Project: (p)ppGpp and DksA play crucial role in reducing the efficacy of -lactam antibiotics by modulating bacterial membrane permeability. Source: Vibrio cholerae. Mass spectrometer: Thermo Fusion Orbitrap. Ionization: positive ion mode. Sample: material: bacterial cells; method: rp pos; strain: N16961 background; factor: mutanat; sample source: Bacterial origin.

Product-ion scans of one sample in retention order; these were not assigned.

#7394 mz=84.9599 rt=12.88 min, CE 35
Strong, 25-100%: 72.4360 76.7665 77.8489 81.2097

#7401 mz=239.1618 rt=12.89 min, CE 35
Strong, 25-100%: 59.0792 89.0656 239.1625

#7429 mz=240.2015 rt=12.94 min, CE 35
Strong, 25-100%: 67.0668 78.8885 78.9293 201.0839 240.2027

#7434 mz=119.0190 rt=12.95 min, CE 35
Strong, 25-100%: 53.0492 63.0080 73.0494 74.9101

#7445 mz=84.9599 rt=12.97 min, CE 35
Strong, 25-100%: 72.4988 75.4331 77.8323 79.6057 80.4153

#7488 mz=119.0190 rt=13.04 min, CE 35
Strong, 25-100%: 57.6504 67.6157 91.0546 110.5694

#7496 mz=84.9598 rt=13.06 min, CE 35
Strong, 25-100%: 52.4189 55.5121

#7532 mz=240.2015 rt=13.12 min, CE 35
Strong, 25-100%: 62.9608 105.0471 128.1356 240.2017

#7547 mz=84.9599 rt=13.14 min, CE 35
Strong, 25-100%: 56.2994 56.9650 67.3084 68.4718 80.7990

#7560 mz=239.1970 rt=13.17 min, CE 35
Strong, 25-100%: 239.1988
Medium, 5-25%: 73.0471 89.9708 109.1016 143.9731

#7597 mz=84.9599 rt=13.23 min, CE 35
Strong, 25-100%: 53.3507 58.2687 58.6274 63.8975 66.7044 78.0129

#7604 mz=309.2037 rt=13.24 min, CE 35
Strong, 25-100%: 309.2048
Medium, 5-25%: 69.0197 122.1185 136.9357 181.0931
